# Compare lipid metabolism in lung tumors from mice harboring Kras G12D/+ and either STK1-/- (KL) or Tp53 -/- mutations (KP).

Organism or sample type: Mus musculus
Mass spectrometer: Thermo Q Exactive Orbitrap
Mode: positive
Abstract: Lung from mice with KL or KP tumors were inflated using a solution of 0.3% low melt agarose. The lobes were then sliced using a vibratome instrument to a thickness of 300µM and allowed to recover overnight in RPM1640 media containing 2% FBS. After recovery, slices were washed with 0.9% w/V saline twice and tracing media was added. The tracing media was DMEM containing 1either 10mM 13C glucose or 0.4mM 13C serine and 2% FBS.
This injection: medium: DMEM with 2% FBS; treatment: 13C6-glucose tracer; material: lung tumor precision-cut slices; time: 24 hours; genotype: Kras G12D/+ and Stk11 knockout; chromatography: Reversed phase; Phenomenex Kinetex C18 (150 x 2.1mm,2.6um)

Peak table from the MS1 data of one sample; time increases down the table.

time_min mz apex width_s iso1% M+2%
10.75 634.480 1.0e6 5 - -
10.75 608.533 1.0e6 11 - -
10.75 611.543 9.2e5 13 - -
10.76 711.536 1.9e6 5 53 107
10.76 638.553 1.7e6 9 49 59
10.76 826.593 1.2e6 15 70 106
10.76 540.498 1.2e6 5 - -
10.76 634.540 1.1e6 8 62 -
10.76 709.501 1.0e6 5 - -
10.77 801.536 5.1e6 5 43 -
10.77 729.517 3.5e6 6 45 -
10.77 811.521 3.0e6 7 - -
10.77 817.498 2.8e6 5 54 -
10.77 728.511 2.8e6 8 - -
10.77 1630.042 2.7e6 6 90 -
10.77 1468.010 2.4e6 6 85 47
10.77 647.422 2.2e6 5 50 -
10.77 726.526 1.7e6 4 - -
10.77 636.547 1.5e6 8 58 -
10.77 709.530 1.3e6 6 69 -
10.77 1585.055 8.9e5 8 - -
10.78 537.487 6.9e6 5 38 12
10.78 926.574 6.0e6 9 54 -
10.78 1607.046 3.2e6 5 - -
10.78 1590.025 3.1e6 5 94 56
10.78 1582.040 1.6e6 6 126 -
10.78 1654.041 1.2e6 5 119 -
10.78 1564.008 1.0e6 7 101 -
10.78 1678.042 9.3e5 3 - -
10.79 512.467 3.9e6 7 40 -
10.79 1473.016 1.9e6 7 - -
10.79 1573.049 9.4e5 6 - -
10.80 687.543 1.4e6 8 - -
10.80 585.537 1.4e6 8 - -
10.80 830.603 1.2e6 6 - -
10.80 1566.026 4.0e6 6 89 61
10.80 909.548 3.4e6 8 66 32
10.80 1548.047 3.2e6 5 77 39
10.80 1609.058 2.4e6 8 - -
10.80 1656.056 1.7e6 8 - -
10.80 593.563 9.2e5 7 - -
10.81 722.532 9.3e6 6 45 16
10.81 725.542 5.7e6 5 38 19
10.81 1501.050 4.8e6 6 41 20
10.81 590.553 4.5e6 7 - -
10.81 588.546 4.3e6 7 59 -
10.81 1559.052 4.0e6 6 93 53
10.81 1516.009 2.6e6 10 93 -
10.81 1450.019 2.2e6 6 48 46
10.81 784.609 1.7e6 6 - -
10.81 594.567 1.4e6 6 - -
10.81 763.570 1.4e6 7 - -
10.81 796.568 1.3e6 6 32 -
10.81 761.564 1.1e6 5 72 -
10.81 1572.044 9.8e5 3 - -
10.81 832.610 9.8e5 6 - -
10.81 711.495 8.9e5 4 - -
10.82 753.537 1.0e7 7 38 9
10.82 774.525 3.0e6 7 - -
10.82 584.532 1.9e6 7 - -
10.82 734.569 1.8e6 22 - -
10.82 806.566 1.7e6 9 - -
10.82 735.574 1.5e6 10 - -
10.82 737.582 1.3e6 6 - -
10.82 1531.022 1.3e6 7 86 60
10.82 729.504 1.2e6 3 61 -
10.82 582.526 1.1e6 7 - -
10.83 777.537 6.2e6 7 37 -
10.83 1535.052 4.0e6 5 69 42
10.83 1632.056 3.6e6 8 97 51
10.83 592.560 3.4e6 8 - -
10.83 586.540 3.3e6 8 56 -
10.83 1608.055 2.5e6 8 - -
10.83 780.596 2.3e6 7 54 93
10.83 1657.059 1.5e6 8 63 -
10.83 806.603 1.0e6 6 - -
10.84 794.563 1.0e7 7 40 -
10.84 1511.052 6.3e6 6 93 53
10.84 1500.047 6.0e6 6 - -
10.84 1524.046 4.3e6 6 69 34
10.84 761.515 3.3e6 14 - -
10.84 1449.016 3.0e6 6 - -
10.84 591.556 2.2e6 7 - -
10.84 1474.020 2.1e6 7 - -
10.84 772.568 2.0e6 8 - -
10.84 804.596 1.4e6 6 - -
10.84 1555.021 1.3e6 7 - -
10.84 1517.072 9.8e5 4 - -
10.85 610.539 1.7e6 12 - -
10.85 863.555 1.6e6 9 - -
10.85 1540.008 1.4e6 8 89 -
10.85 1610.061 1.2e6 9 - -
10.85 706.538 1.1e6 13 - -
10.85 924.617 9.4e5 5 - -
10.86 861.548 1.0e7 11 - -
10.86 906.588 2.1e6 7 - -
10.86 778.590 1.4e6 8 72 -
10.86 802.593 1.1e6 7 - -
10.87 586.519 1.3e6 6 38 -
10.87 769.498 6.9e6 9 50 -
10.87 888.559 4.0e6 8 51 -
10.87 793.498 2.5e6 8 49 -
10.87 725.559 2.1e6 6 55 -
10.87 800.580 1.7e6 24 - -
10.87 613.482 9.0e5 5 58 -
10.88 785.515 6.2e6 14 - -
10.88 510.488 5.7e6 4 30 6
10.88 538.483 2.0e6 6 38 -
10.88 693.516 1.6e6 8 47 -
10.88 827.664 1.2e6 6 48 -
10.88 945.773 9.1e5 9 - -
10.89 760.512 6.9e6 15 - -
10.89 712.644 6.2e6 20 50 14
10.89 750.564 3.2e6 5 38 -
10.89 870.754 2.4e6 23 57 -
10.89 787.522 1.9e6 13 - -
10.89 611.475 1.5e6 5 - -
10.89 1243.752 1.2e6 10 - -
10.89 844.614 1.1e6 7 60 -
10.89 952.832 1.0e6 8 81 -
10.90 690.506 7.6e6 8 39 10
10.90 928.832 5.4e6 9 65 20
10.90 920.769 5.1e6 23 68 -
10.90 862.625 2.2e6 6 55 16
10.90 1209.746 2.0e6 6 74 28
10.90 823.748 9.9e5 10 - -
10.90 978.848 9.3e5 12 56 -
10.91 800.522 4.8e6 5 47 -
10.91 1244.785 2.6e6 6 83 36
10.91 1249.739 1.8e6 5 - -
10.91 652.528 1.2e6 4 - -
10.91 763.522 1.1e6 13 - -
10.91 972.793 1.0e6 7 - -
10.91 884.806 9.8e5 7 63 -
10.92 796.548 5.2e6 5 46 -
10.92 821.533 4.7e6 5 44 -
10.92 612.592 3.6e6 9 44 -
10.92 864.559 3.3e6 6 61 -
10.92 566.418 2.0e6 5 36 -
10.92 892.600 1.6e6 4 48 -
10.92 566.513 1.3e6 6 44 -
10.92 890.816 1.1e6 9 - -
10.93 752.543 4.0e6 6 - -
10.93 735.517 2.3e6 5 47 -
10.94 834.527 2.7e6 10 - -
10.94 1024.677 1.8e6 6 69 21
10.94 757.574 1.6e6 5 45 -
10.94 794.722 1.2e6 23 64 -
10.94 1250.742 1.1e6 6 - -
10.94 685.576 9.4e5 4 55 87
10.94 568.535 5.4e6 5 34 7
10.94 634.480 3.8e6 5 34 15
10.94 1594.056 1.6e6 3 72 43
10.94 1569.044 1.4e6 5 - -
10.94 824.580 1.3e6 18 - -
10.94 922.776 1.3e6 9 - -
10.94 683.570 1.0e6 4 - -
10.95 628.529 9.8e6 10 33 16
10.95 714.506 5.9e6 6 48 -
10.95 820.579 5.0e6 4 42 16
10.95 776.522 5.0e6 5 57 12
10.95 1546.056 4.2e6 3 87 49
10.95 1570.057 3.3e6 4 94 56
10.95 803.553 2.3e6 4 45 -
10.95 819.514 2.0e6 5 49 -
10.95 779.552 1.4e6 5 36 -
10.95 637.490 9.2e5 6 - -
10.96 713.511 3.9e6 5 - -
10.96 796.578 3.0e6 5 48 -
10.96 749.531 2.5e6 4 38 -
10.96 928.591 2.4e6 7 56 -
10.96 866.572 9.1e5 8 67 -
10.96 779.532 8.9e5 5 - -
10.97 914.575 1.6e6 5 60 -
10.97 826.728 9.1e5 9 - -
10.97 831.569 8.9e5 4 55 -
10.98 1475.031 3.7e6 5 100 50
10.98 1454.043 2.6e6 4 - -
10.98 705.553 2.3e6 5 42 -
10.98 751.558 2.1e6 5 30 -
10.98 637.518 1.6e6 9 50 -
10.98 911.564 1.5e6 5 54 -
10.99 1451.032 8.3e6 4 79 -
10.99 730.527 3.4e6 13 - -
10.99 1642.079 1.7e6 3 101 45
11.00 810.528 5.1e6 13 49 -
11.00 651.534 2.9e6 12 - -
11.00 1425.016 2.2e6 5 73 -
11.00 891.534 2.0e6 4 58 -
11.00 873.547 1.5e6 6 54 -
11.00 1738.099 1.1e6 2 83 -
11.00 1457.052 9.7e5 5 - -
11.01 700.488 7.5e6 6 40 -
11.01 1367.042 5.7e6 4 74 95
11.01 707.603 4.9e6 6 19 -
11.01 613.518 3.0e6 9 46 -
11.01 890.574 2.2e6 5 53 -
11.01 1666.077 9.5e5 4 - -
11.01 755.532 2.6e6 8 - -
11.01 867.535 1.0e6 6 - -
11.01 1459.050 9.2e5 4 - -
11.02 561.524 1.7e6 5 36 -
11.03 855.652 4.2e6 5 46 13
11.03 821.553 2.6e6 5 - -
11.04 862.579 2.7e6 6 54 -
11.04 820.548 2.1e6 6 - -
11.04 686.511 1.5e6 5 - -
11.04 1593.066 1.5e6 5 65 -
11.04 756.536 1.4e6 9 - -
11.04 1523.054 1.1e6 7 - -
11.04 1424.093 1.1e6 3 126 -
11.04 696.474 1.1e6 5 59 -
11.04 1470.027 9.4e5 4 67 -
11.05 1407.035 4.5e6 5 87 48
11.05 1568.063 1.7e6 4 94 -
11.05 764.623 1.3e6 6 76 -
11.05 825.647 1.2e6 7 57 -
11.05 1431.115 1.1e6 3 75 73
11.06 729.537 8.8e6 4 40 48
11.06 578.593 6.8e6 5 41 -
11.06 574.580 5.6e6 5 - -
11.06 560.533 5.3e6 5 - -
11.06 1081.698 5.2e6 5 54 26
11.06 580.600 4.9e6 5 33 -
11.06 561.536 4.7e6 5 - -
11.06 572.573 3.7e6 5 - -
11.06 745.498 3.3e6 5 40 -
11.06 582.607 2.8e6 5 25 -
11.06 559.530 2.7e6 6 - -
11.06 739.571 2.2e6 5 - -
11.06 745.560 1.6e6 5 - -
11.06 1428.107 1.3e6 4 91 61
11.06 735.557 1.3e6 4 - -
11.06 750.576 1.2e6 4 56 -
11.06 1496.041 1.2e6 5 101 70
11.06 767.633 1.0e6 6 - -
11.06 747.596 1.0e6 4 - -
11.06 1461.070 9.2e5 6 - -
11.07 562.540 1.0e7 5 - -
11.07 576.587 7.0e6 5 44 -
11.07 563.543 6.7e6 5 - -
11.07 570.567 6.3e6 5 38 -
11.07 1446.026 5.6e6 4 89 41
11.07 748.548 5.6e6 5 45 17
11.07 575.583 3.6e6 5 - -
11.07 756.596 3.3e6 6 54 103
11.07 754.589 3.0e6 5 55 -
11.07 739.526 2.7e6 6 - -
11.07 573.577 2.5e6 5 - -
11.07 741.576 2.2e6 5 40 -
11.07 768.637 1.9e6 5 52 86
11.07 1592.063 1.7e6 5 - -
11.07 737.564 1.6e6 5 - -
11.07 588.534 1.5e6 6 - -
11.07 749.603 1.2e6 5 69 87
11.07 753.616 1.1e6 4 - -
11.07 758.541 1.1e6 6 - -
11.08 760.610 2.9e6 5 45 45
11.08 1560.058 2.0e6 4 87 47
11.08 738.566 1.6e6 4 - -
11.08 743.584 1.5e6 6 42 -
11.08 862.624 1.2e6 6 - -
11.08 751.519 1.1e6 5 - -
11.08 755.623 9.5e5 5 - -
11.08 805.536 4.1e6 3 34 -
11.08 840.557 3.7e6 6 52 17
11.08 840.575 3.1e6 6 46 20
11.08 558.526 2.7e6 5 - -
11.08 776.579 2.1e6 4 - -
11.08 636.459 1.8e6 5 39 -
11.08 775.548 1.8e6 6 54 -
11.08 766.630 1.7e6 5 - -
11.08 512.503 1.5e6 9 - -
11.08 772.650 1.4e6 7 - -
11.08 826.558 1.3e6 4 - -
11.08 719.531 9.9e5 12 - -
11.08 863.605 9.1e5 3 - -
11.08 869.624 9.1e5 3 - -
11.09 802.537 6.1e6 5 52 17
11.09 1065.704 4.8e6 5 71 26
11.09 857.584 4.0e6 5 43 28
11.09 772.548 3.9e6 5 30 -
11.09 786.528 3.1e6 9 - -
11.09 787.529 3.1e6 6 - -
11.09 757.537 2.5e6 7 - -
11.09 635.539 1.7e6 3 - -
11.09 1424.067 1.6e6 3 106 -
11.09 895.569 1.6e6 4 59 -
11.09 737.515 1.3e6 8 - -
11.09 649.401 1.1e6 3 - -
11.09 822.527 1.1e6 8 - -
11.10 589.518 4.9e6 5 46 -
11.10 823.547 2.4e6 5 47 -
11.10 715.604 1.5e6 5 - -
11.10 761.532 1.3e6 6 - -
11.10 802.558 1.2e6 4 51 -
11.10 793.547 1.1e6 4 53 -
11.10 1379.057 9.1e5 3 - -
11.11 778.558 2.5e6 4 45 -
11.11 711.591 2.2e6 5 52 97
11.11 709.584 1.8e6 4 - -
11.11 769.548 1.5e6 3 - -
11.11 709.609 1.4e6 6 - -
11.11 792.516 1.1e6 8 64 -
11.11 707.578 1.0e6 4 - -
11.12 816.575 4.1e6 5 - -
11.12 736.511 2.9e6 7 - -
11.12 1033.734 2.8e6 4 52 -
11.12 888.594 2.5e6 4 46 -
11.12 723.539 2.1e6 3 - -
11.12 798.528 1.2e6 15 - -
11.12 768.516 1.0e6 8 - -
11.13 1427.032 4.5e6 5 83 37
11.13 1472.040 2.2e6 4 87 51
11.13 1405.073 2.1e6 5 91 -
11.13 1586.073 1.6e6 5 69 -
11.13 1042.738 1.3e6 5 - -
11.13 906.597 1.2e6 4 - -
11.14 1024.677 5.9e6 5 58 19
11.14 717.525 3.2e6 9 24 -
11.14 1382.021 2.8e6 6 88 42
11.14 770.571 2.2e6 5 71 -
11.14 770.532 1.8e6 6 37 -
11.14 753.544 1.6e6 6 - -
11.14 584.541 1.6e6 7 - -
11.14 800.550 9.1e5 4 - -
11.15 590.562 6.3e6 7 57 -
11.15 1229.772 3.0e6 4 59 31
11.15 1450.083 2.9e6 4 86 32
11.15 596.582 2.7e6 6 39 -
11.15 659.511 2.7e6 6 42 -
11.15 1620.092 2.1e6 4 63 42
11.15 780.606 2.0e6 6 68 -
11.15 794.533 1.2e6 7 65 -
11.15 592.569 7.2e6 7 39 -
11.15 1459.067 5.8e6 5 79 53
11.15 586.548 2.6e6 5 - -
11.15 587.552 2.0e6 5 - -
11.15 679.448 1.5e6 6 55 -
11.15 763.579 1.3e6 6 - -
11.15 769.598 1.3e6 5 59 54
11.15 1507.087 1.3e6 4 - -
11.15 785.621 1.3e6 5 - -
11.15 779.602 9.6e5 4 - -
11.16 755.553 8.1e6 6 51 28
11.16 594.575 6.0e6 6 37 -
11.16 1515.081 3.4e6 4 102 51
11.16 782.611 3.0e6 5 57 -
11.16 786.625 2.5e6 6 - -
11.16 1465.087 2.2e6 5 78 92
11.16 1419.073 2.1e6 6 - -
11.16 585.545 1.1e6 5 - -
11.16 1475.120 9.8e5 4 - -
11.16 1527.064 9.3e5 5 - -
11.17 771.514 6.1e6 7 48 -
11.17 1504.076 4.9e6 5 77 42
11.17 588.555 4.6e6 6 61 -
11.17 727.597 3.5e6 7 67 94
11.17 722.581 3.2e6 11 - -
11.17 731.613 2.9e6 6 - -
11.17 788.632 1.5e6 5 - -
11.17 878.619 9.8e5 3 - -
11.17 1520.039 9.6e5 4 111 81
11.17 1386.034 9.6e5 5 - -
11.18 784.618 3.4e6 5 - -
11.18 723.584 2.8e6 10 66 109
11.18 1511.052 2.0e6 6 90 -
11.18 765.585 1.8e6 6 - -
11.18 1470.104 1.6e6 5 76 70
11.18 733.617 1.6e6 6 - -
11.18 776.592 9.8e5 5 - -
11.19 1420.077 2.0e6 6 116 106
11.19 1418.071 1.9e6 5 - -
11.19 1612.089 1.7e6 7 85 -
11.19 778.597 9.9e5 6 - -
11.20 726.503 8.5e6 7 40 -
11.20 677.559 8.1e6 6 40 -
11.20 1660.089 2.8e6 4 112 -
11.20 765.535 2.0e6 9 - -
11.20 1473.114 1.1e6 5 96 -
11.20 829.677 1.1e6 3 - -
11.20 732.616 1.1e6 7 - -
11.20 1425.094 1.0e6 5 86 -
11.21 565.518 1.7e6 9 56 -
11.22 777.574 1.5e6 5 - -
11.22 662.475 8.6e6 5 - -
11.22 1636.089 2.7e6 5 102 66
11.22 933.546 1.2e6 5 72 -
11.22 737.495 1.0e6 3 - -
11.22 587.540 1.0e6 6 - -
11.22 664.481 9.6e5 6 - -
11.22 679.564 9.4e5 5 - -
11.23 654.544 7.7e6 8 38 23
11.23 1591.080 2.1e6 4 87 60
11.23 830.554 1.7e6 8 - -
11.23 764.581 1.4e6 7 - -
11.23 665.486 1.3e6 7 - -
11.23 538.519 1.2e6 6 - -
11.23 1653.114 1.2e6 3 - -
11.23 809.563 9.3e5 9 - -
